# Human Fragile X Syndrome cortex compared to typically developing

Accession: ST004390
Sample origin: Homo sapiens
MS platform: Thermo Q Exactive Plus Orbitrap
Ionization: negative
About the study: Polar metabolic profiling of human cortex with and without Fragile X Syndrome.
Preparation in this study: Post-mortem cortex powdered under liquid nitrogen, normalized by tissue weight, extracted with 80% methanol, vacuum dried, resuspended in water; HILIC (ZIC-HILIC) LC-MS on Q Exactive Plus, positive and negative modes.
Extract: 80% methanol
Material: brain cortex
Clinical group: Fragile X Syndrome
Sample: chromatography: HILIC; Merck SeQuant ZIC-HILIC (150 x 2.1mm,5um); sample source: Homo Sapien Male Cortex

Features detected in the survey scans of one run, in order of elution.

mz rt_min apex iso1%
302.534 9.22 5.3e4 -
118.050 9.22 4.9e4 -
280.104 9.22 4.1e4 -
268.086 9.22 3.7e4 -
275.042 9.22 2.9e4 -
615.155 9.23 6.7e4 -
345.037 9.23 5.6e4 12
614.144 9.23 3.6e4 -
628.057 9.23 2.8e4 49
99.007 9.25 2.2e5 -
323.028 9.25 5.8e4 -
108.019 9.25 4.3e4 -
324.010 9.25 4.1e4 -
155.107 9.25 3.4e4 -
344.039 9.25 3.0e4 -
100.039 9.25 2.9e4 -
149.060 9.25 2.8e4 -
532.135 9.27 9.0e4 -
328.981 9.27 5.9e4 -
198.954 9.27 5.8e4 -
107.049 9.27 5.0e4 -
194.004 9.27 3.4e4 -
111.044 9.27 3.0e4 -
511.107 9.29 7.4e4 20
295.031 9.29 6.6e4 -
243.048 9.29 4.2e4 -
221.066 9.30 8.2e4 -
203.067 9.32 2.9e5 10
251.004 9.32 8.5e4 -
174.017 9.32 4.0e4 -
123.901 9.32 3.7e4 -
143.034 9.32 3.6e4 -
119.034 9.32 3.5e4 -
232.924 9.32 3.0e4 -
172.957 9.34 2.0e5 -
74.992 9.34 1.2e5 -
177.039 9.34 5.5e4 -
503.162 9.34 5.0e4 -
100.984 9.34 3.4e4 -
309.047 9.34 3.2e4 -
363.983 9.34 3.0e4 -
99.007 9.37 2.6e5 -
154.946 9.37 9.9e4 -
185.056 9.37 8.5e4 -
246.968 9.37 8.2e4 -
290.100 9.37 7.0e4 15
533.137 9.37 6.1e4 -
303.131 9.37 5.7e4 -
119.022 9.37 5.4e4 -
120.056 9.37 3.7e4 -
228.957 9.37 3.7e4 -
261.092 9.37 3.5e4 -
482.129 9.37 1.3e5 18
106.040 9.39 2.0e5 -
217.989 9.39 1.2e5 -
242.078 9.39 1.1e5 14
107.035 9.39 9.6e4 -
174.048 9.39 7.3e4 -
260.999 9.39 6.8e4 -
243.027 9.39 6.7e4 -
172.024 9.39 6.5e4 -
161.993 9.39 5.8e4 -
303.013 9.39 1.2e5 4
171.040 9.41 1.4e5 -
85.028 9.41 1.3e5 -
145.013 9.41 8.4e4 -
173.009 9.41 6.3e4 -
497.102 9.41 5.6e4 -
86.023 9.41 5.2e4 -
289.116 9.41 5.0e4 -
78.965 9.41 4.9e4 -
340.998 9.41 4.7e4 -
295.966 9.41 4.2e4 -
113.047 9.41 2.8e4 -
381.091 9.42 3.4e4 -
317.110 9.42 3.1e4 -
281.031 9.44 1.4e5 -
278.034 9.44 1.2e5 -
268.050 9.44 9.0e4 -
275.125 9.44 8.4e4 8
151.984 9.44 8.2e4 -
400.990 9.44 5.7e4 -
83.012 9.44 5.6e4 -
409.015 9.44 5.4e4 -
221.012 9.44 5.0e4 -
360.142 9.44 4.3e4 -
113.034 9.44 3.6e4 -
379.929 9.44 3.5e4 -
420.965 9.44 3.3e4 -
253.050 9.46 3.0e5 6
111.008 9.46 1.1e5 -
234.913 9.46 1.0e5 -
361.018 9.46 9.3e4 11
379.028 9.46 3.9e4 29
498.954 9.46 3.4e4 -
164.115 9.46 3.4e4 -
399.046 9.46 3.4e4 -
259.971 9.47 1.8e5 -
297.956 9.47 9.3e4 -
338.989 9.47 5.9e4 -
